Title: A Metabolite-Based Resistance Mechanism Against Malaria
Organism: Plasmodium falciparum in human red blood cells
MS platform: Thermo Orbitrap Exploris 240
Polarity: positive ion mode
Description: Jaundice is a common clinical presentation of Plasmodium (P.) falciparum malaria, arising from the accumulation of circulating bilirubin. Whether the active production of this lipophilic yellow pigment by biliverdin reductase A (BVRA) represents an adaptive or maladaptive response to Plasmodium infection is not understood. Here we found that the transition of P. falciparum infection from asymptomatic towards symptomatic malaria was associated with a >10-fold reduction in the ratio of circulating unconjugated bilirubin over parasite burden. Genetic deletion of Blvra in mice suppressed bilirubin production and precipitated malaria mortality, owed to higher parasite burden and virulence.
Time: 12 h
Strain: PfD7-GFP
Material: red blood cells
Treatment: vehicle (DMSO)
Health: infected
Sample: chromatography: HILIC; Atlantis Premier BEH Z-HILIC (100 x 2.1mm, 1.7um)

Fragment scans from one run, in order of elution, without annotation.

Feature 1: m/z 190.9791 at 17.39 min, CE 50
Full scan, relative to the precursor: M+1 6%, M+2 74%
43.500 265
83.369 235
85.362 233
90.444 279
93.902 240
105.963 999

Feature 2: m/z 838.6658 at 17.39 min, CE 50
91.414 750
101.837 571
107.737 648
110.072 999
134.318 670
228.416 782
246.875 624

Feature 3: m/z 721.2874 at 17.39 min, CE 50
460.842 999
583.908 993

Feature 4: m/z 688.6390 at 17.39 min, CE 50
688.598 999
1243.154 570
1416.757 554
1653.317 734
4586.342 747

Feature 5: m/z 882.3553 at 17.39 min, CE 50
110.071 999
120.081 398
129.102 213
487.022 144

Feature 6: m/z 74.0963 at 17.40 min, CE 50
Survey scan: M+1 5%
46.065 107
74.096 999

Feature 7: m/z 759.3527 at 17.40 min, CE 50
451.739 999

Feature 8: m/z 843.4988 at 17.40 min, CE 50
767.447 999
771.128 642

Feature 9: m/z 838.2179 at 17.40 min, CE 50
110.071 999
203.773 933
291.143 971
666.127 859

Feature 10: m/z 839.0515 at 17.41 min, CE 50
89.921 315
110.071 999
120.081 396
129.102 510
151.991 296
209.791 335
401.475 362
443.471 400
473.949 356

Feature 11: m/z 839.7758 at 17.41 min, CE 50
105.140 388
110.072 999
120.081 519
453.862 427

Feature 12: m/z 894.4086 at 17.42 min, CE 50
667.700 934
767.439 999

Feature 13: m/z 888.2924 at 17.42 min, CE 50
110.071 999
130.064 320
261.865 262
360.694 312
620.921 323
681.111 308

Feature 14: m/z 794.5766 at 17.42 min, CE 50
84.081 797
140.027 999
265.146 796
477.897 894
535.028 923

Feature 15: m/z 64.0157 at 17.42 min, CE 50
41.200 780
42.354 749
43.006 724
43.048 725
43.273 805
45.041 791
45.367 750
45.611 999
46.968 700
48.061 755
48.244 829
49.716 830
50.197 732
51.309 734
51.487 755
51.851 767
52.525 903
55.299 930
57.788 874
60.871 774
61.880 731

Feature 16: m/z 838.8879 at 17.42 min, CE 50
110.071 999
120.081 541
306.011 466
597.852 607

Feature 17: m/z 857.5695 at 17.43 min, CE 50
913.697 999
914.315 528
1401.029 504

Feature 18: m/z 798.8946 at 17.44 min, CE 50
654.336 999

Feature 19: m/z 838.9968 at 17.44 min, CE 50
110.071 702
129.102 999
166.343 529

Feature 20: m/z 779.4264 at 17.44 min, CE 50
403.248 758
418.676 782
443.157 762
491.175 761
501.800 999
501.887 729
518.063 747
532.306 759
574.489 765
589.386 875
675.350 844
703.439 810
706.395 827
713.295 751
720.815 797

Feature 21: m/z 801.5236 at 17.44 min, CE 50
84.081 557
86.096 552
94.075 279
110.071 999
169.080 274

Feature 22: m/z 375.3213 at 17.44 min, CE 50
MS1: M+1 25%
55.835 906
56.879 823
75.922 975
87.195 943
143.726 845
320.240 999

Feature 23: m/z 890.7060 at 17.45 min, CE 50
445.213 304
467.190 308
524.244 365
542.302 299
553.310 350
554.300 266
564.291 265
594.304 276
636.346 275
654.359 999
655.368 297
684.065 265
724.904 416
750.447 269
767.448 918
768.447 543
772.423 361
813.418 345
820.480 450
840.450 326
866.506 510
867.519 317

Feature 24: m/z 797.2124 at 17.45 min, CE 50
622.376 500
654.363 766
749.436 721
767.457 999
795.434 662

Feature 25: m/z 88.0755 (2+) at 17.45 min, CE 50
43.018 248
44.049 77
70.065 608
71.014 73
71.049 107
88.076 999
151.146 69
153.617 79
165.850 74

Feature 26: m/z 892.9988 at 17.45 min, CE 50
893.525 999
3689.698 692
4929.577 820

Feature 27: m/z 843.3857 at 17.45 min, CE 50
583.293 999

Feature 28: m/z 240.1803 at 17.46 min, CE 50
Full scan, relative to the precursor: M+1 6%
51.645 814
86.186 849
122.474 809
125.933 724
152.981 962
158.545 754
166.085 921
228.423 999

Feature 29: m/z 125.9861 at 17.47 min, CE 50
43.032 838
67.654 796
84.960 912
87.434 789
101.191 702
108.044 999

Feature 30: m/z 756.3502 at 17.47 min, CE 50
110.072 891
131.135 743
544.073 999
649.311 833
649.451 767

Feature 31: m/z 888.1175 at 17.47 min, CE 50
106.107 999
172.952 849
263.944 840
498.765 852

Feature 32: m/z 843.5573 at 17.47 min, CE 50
468.805 873
654.361 999
739.399 850

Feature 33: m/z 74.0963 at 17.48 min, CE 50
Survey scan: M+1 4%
46.065 107
74.096 999

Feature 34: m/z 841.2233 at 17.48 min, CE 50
467.185 442
553.310 928
654.358 999
749.441 516
767.452 638
808.446 489

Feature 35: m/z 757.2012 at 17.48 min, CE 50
732.599 999

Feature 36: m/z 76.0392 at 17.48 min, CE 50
43.469 356
76.039 999

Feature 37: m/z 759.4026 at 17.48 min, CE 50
520.760 999

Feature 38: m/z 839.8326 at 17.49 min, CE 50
88.878 960
320.248 999
382.677 924
405.412 822

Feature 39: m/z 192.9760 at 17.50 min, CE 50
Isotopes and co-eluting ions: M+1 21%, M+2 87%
48.069 776
107.960 999
140.086 906
153.852 764

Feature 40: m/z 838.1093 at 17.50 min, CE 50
116.479 999
295.679 982

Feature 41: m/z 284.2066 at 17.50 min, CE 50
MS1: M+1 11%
85.409 943
96.699 939
165.665 999

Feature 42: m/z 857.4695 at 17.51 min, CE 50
913.706 999
969.627 597
1058.884 611

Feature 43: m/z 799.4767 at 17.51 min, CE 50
414.569 877
556.811 999

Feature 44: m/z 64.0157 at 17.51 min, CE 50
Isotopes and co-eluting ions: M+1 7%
41.055 898
48.516 978
51.192 936
59.264 999

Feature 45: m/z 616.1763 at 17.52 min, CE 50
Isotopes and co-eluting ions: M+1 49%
101.903 151
197.972 142
237.027 169
483.134 175
497.144 566
498.153 669
557.163 901
616.175 999

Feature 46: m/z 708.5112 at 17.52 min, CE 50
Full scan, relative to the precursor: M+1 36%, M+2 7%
241.176 224
327.078 900
383.141 704
439.200 527
483.861 211
495.266 999
551.330 837
607.394 586

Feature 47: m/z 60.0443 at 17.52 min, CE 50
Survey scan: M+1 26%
42.034 23
43.018 364
60.044 999

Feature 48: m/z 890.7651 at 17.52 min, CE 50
654.358 999
767.449 839
866.525 798

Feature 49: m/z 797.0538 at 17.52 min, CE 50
794.002 865
797.063 999

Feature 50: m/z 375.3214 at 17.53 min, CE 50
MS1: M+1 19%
71.567 772
79.848 999
104.784 869
136.063 783
228.438 991
266.050 950

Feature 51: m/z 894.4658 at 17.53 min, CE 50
110.072 999
120.080 409
122.874 207
446.986 229

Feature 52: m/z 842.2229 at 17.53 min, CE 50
110.071 999
120.081 162
129.102 307
391.849 167

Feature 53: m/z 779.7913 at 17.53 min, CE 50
541.900 999
581.745 910

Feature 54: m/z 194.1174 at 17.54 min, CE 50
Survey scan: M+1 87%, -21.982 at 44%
58.065 217
65.024 70
107.049 176
135.044 999
194.117 445

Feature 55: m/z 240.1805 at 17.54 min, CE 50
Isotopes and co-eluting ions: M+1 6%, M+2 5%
58.346 977
163.526 956
168.054 914
225.215 999

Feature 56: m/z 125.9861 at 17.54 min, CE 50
81.034 672
88.030 612
108.044 999

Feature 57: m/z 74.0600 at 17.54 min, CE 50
46.065 999

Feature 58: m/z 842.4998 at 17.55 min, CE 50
110.071 999
120.080 440
779.299 315
835.857 304

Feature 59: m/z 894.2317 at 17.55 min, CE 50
110.071 999
129.103 415
151.019 419
167.023 387

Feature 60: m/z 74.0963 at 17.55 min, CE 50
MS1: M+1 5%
46.065 110
74.096 999

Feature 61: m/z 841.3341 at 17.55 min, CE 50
1106.409 999
1951.424 805

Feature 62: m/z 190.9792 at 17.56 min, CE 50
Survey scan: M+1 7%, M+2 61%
45.592 327
49.130 312
52.581 333
56.183 287
60.295 358
67.589 315
68.338 311
105.963 999

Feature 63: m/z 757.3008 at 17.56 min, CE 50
84.081 810
86.096 439
110.071 999
120.081 475
370.971 311
